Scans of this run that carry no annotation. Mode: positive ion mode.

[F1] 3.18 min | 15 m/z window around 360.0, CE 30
[356.980]=253
[346.069]=244
[331.075]=301
[280.973]=275
[226.949]=256
[201.053]=421
[183.949]=236
[176.984]=278
[174.091]=1000
[138.563]=282
[121.028]=419
[116.986]=361
[110.553]=264
[109.065]=330
[105.034]=350
[98.976]=312
[95.049]=273
[91.761]=345
[90.948]=335
[84.960]=257
[79.022]=210
[78.554]=238
[72.938]=309
[72.082]=217
[58.961]=345
[58.066]=458
[56.980]=210
[51.941]=330

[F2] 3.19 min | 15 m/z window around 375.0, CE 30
[375.104]=85
[374.011]=74
[370.980]=117
[368.982]=89
[353.016]=99
[352.019]=158
[351.016]=1000
[349.021]=71
[334.009]=73
[333.005]=312
[306.989]=59
[304.997]=61
[303.997]=142
[302.995]=692
[291.996]=50
[290.994]=274
[280.975]=112
[276.980]=82
[264.976]=54
[260.985]=70
[252.979]=207
[234.969]=122
[205.061]=74
[174.091]=315
[160.076]=121
[105.034]=64
[72.938]=49
[51.941]=75

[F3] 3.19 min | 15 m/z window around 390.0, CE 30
[376.059]=130
[370.011]=141
[361.035]=214
[346.014]=93
[280.071]=93
[279.065]=516
[263.080]=246
[261.043]=98
[252.075]=152
[251.070]=487
[245.069]=344
[239.970]=111
[234.969]=111
[227.060]=112
[175.094]=95
[174.091]=570
[163.039]=93
[149.023]=1000
[131.049]=90
[124.969]=118
[121.029]=171
[116.071]=508
[105.034]=263
[91.755]=124
[72.938]=90
[71.086]=154
[70.066]=185
[57.071]=142

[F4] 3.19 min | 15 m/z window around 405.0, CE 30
[405.064]=228
[401.175]=42
[279.053]=53
[262.045]=105
[261.042]=782
[259.046]=52
[252.979]=53
[243.032]=54
[225.021]=68
[192.122]=72
[191.118]=1000
[187.005]=88
[174.092]=120
[168.078]=63
[163.039]=94
[121.028]=51
[105.034]=81
[90.948]=45
[72.938]=74

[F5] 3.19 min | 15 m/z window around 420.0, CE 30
[420.138]=188
[419.133]=544
[415.165]=186
[401.123]=535
[357.098]=175
[300.060]=749
[299.077]=597
[290.081]=235
[280.975]=188
[271.049]=212
[270.946]=242
[267.066]=335
[252.980]=276
[239.070]=181
[234.969]=357
[225.054]=575
[212.034]=348
[174.092]=704
[163.039]=202
[149.023]=1000
[147.076]=192
[129.066]=288
[127.148]=181
[121.028]=424
[111.044]=224
[85.102]=448
[71.086]=813
[57.071]=453

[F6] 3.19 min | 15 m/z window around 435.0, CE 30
[435.129]=69
[433.139]=137
[432.140]=144
[431.135]=607
[430.136]=61
[417.118]=163
[413.126]=48
[391.083]=58
[385.039]=77
[370.014]=122
[357.097]=102
[279.054]=98
[269.010]=96
[263.043]=54
[262.045]=142
[261.042]=1000
[243.032]=87
[235.060]=58
[225.022]=115
[205.016]=49
[189.055]=73
[187.005]=101
[185.045]=50
[163.039]=70
[107.050]=53
[72.938]=80
[70.066]=59
[51.941]=56

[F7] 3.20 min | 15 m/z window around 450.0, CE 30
[448.184]=336
[446.161]=229
[445.161]=771
[439.108]=119
[429.138]=384
[428.135]=1000
[413.116]=115
[411.113]=174
[357.161]=123
[354.816]=114
[321.021]=181
[271.061]=143
[269.081]=130
[262.044]=123
[261.042]=311
[251.067]=114
[211.096]=129
[211.040]=129
[201.055]=142
[174.091]=145
[167.071]=183
[163.038]=130
[149.023]=476
[105.033]=117
[86.097]=165
[84.081]=161
[70.066]=123
[57.071]=118

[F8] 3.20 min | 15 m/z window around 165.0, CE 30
[164.042]=100
[163.039]=1000
[138.063]=94
[137.060]=980
[121.028]=162
[119.060]=45
[110.068]=62
[109.065]=862
[107.049]=89
[95.050]=52
[94.042]=54
[91.055]=165
[81.070]=200
[79.055]=54

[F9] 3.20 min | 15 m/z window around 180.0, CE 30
[177.956]=214
[175.094]=347
[174.091]=934
[173.006]=304
[168.962]=496
[163.977]=271
[159.068]=241
[159.013]=259
[152.967]=615
[150.951]=957
[134.956]=563
[132.959]=365
[125.096]=483
[119.951]=239
[107.086]=357
[105.034]=219
[102.948]=217
[97.102]=1000
[93.070]=215
[90.948]=254
[83.086]=536
[81.070]=271
[79.055]=273
[79.022]=400
[72.938]=253
[61.011]=332
[55.055]=799
[51.941]=256

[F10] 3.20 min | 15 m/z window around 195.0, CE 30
[195.138]=44
[195.121]=323
[194.118]=196
[191.068]=172
[190.058]=141
[189.055]=1000
[188.107]=196
[183.061]=44
[180.059]=53
[177.957]=65
[173.005]=73
[163.977]=48
[163.039]=67
[137.096]=62
[135.044]=132
[121.065]=59
[121.029]=451
[107.086]=46
[95.086]=56
[95.013]=70
[91.055]=70
[90.948]=47
[89.060]=147
[84.960]=79
[81.070]=52
[74.097]=115
[69.034]=90
[58.066]=78

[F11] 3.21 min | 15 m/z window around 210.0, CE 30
[203.128]=430
[203.016]=348
[202.964]=896
[198.026]=356
[189.054]=305
[186.969]=295
[180.059]=307
[179.000]=287
[177.956]=349
[158.027]=568
[157.011]=383
[152.967]=425
[150.951]=467
[141.000]=1000
[132.959]=369
[125.096]=555
[121.029]=445
[107.086]=395
[105.033]=318
[97.102]=494
[95.050]=680
[90.948]=556
[88.076]=289
[83.086]=378
[72.938]=441
[61.011]=413
[55.055]=329
[51.941]=406

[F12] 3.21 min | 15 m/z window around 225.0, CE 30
[224.927]=134
[224.128]=1000
[222.112]=253
[219.045]=128
[214.042]=410
[213.071]=142
[203.070]=141
[198.047]=342
[192.962]=183
[189.043]=251
[187.005]=196
[175.039]=289
[171.034]=142
[165.055]=326
[141.001]=246
[121.065]=280
[121.028]=464
[119.049]=137
[108.959]=189
[95.050]=308
[93.070]=514
[91.055]=176
[90.948]=290
[84.960]=144
[79.055]=204
[72.938]=297
[58.066]=281
[53.039]=156

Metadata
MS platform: Thermo Q Exactive Orbitrap
Method: positive ion mode, C18 reversed phase
Material: small molecule standard mixes
Run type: standard
This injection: sample source: standards (STD); pulldowngroup: standards
Dataset: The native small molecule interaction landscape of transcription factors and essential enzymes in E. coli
